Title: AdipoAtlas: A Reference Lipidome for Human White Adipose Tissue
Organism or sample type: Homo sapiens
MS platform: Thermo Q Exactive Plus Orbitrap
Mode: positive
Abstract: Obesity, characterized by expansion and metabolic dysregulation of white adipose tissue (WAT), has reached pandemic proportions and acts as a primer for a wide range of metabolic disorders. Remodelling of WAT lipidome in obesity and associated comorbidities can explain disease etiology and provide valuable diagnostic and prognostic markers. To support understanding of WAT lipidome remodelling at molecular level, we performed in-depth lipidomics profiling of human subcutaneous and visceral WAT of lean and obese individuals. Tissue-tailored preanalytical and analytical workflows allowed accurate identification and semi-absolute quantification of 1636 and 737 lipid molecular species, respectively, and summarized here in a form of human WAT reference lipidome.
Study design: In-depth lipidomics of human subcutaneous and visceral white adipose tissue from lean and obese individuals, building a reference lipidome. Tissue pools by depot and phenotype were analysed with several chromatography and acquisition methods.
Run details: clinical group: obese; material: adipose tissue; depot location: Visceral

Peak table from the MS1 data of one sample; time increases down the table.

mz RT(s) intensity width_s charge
624.556 1143 2.2e6 11 1
184.073 1143 2.2e6 5 -
589.519 1143 7.6e5 10 -
849.624 1143 5.4e5 11 1
591.496 1144 1.6e6 10 1
774.627 1144 1.1e6 12 -
968.709 1144 9.5e5 11 1
816.638 1144 9.0e5 14 -
299.258 1144 8.3e5 11 1
864.647 1144 6.5e5 10 1
944.701 1144 6.0e5 9 1
146.980 1145 2.9e6 2 -
551.503 1145 1.9e6 13 -
836.613 1145 8.7e5 11 1
759.609 1145 5.0e5 17 -
177.055 1146 2.1e6 3 -
214.095 1146 1.4e6 9 -
942.694 1147 2.7e6 8 1
184.073 1147 3.4e6 11 1
758.605 1147 1.2e6 25 1
587.544 1147 8.5e5 15 -
121.123 1147 8.5e5 59 -
552.507 1147 7.1e5 12 -
849.606 1147 6.6e5 12 -
797.591 1148 6.4e5 30 -
826.571 1149 1.1e6 21 -
103.956 1149 1.0e6 9 -
796.108 1150 7.1e5 11 -
141.000 1151 5.1e6 8 -
827.575 1151 5.8e5 18 -
764.607 1151 2.7e6 16 -
762.645 1151 8.9e5 13 -
565.566 1151 5.9e5 10 1
755.577 1152 7.0e5 11 -
759.608 1152 6.0e5 7 -
118.065 1153 1.9e6 4 -
785.586 1153 1.1e6 22 -
811.099 1153 8.9e5 17 -
765.610 1153 5.5e5 15 -
792.628 1153 5.1e5 15 -
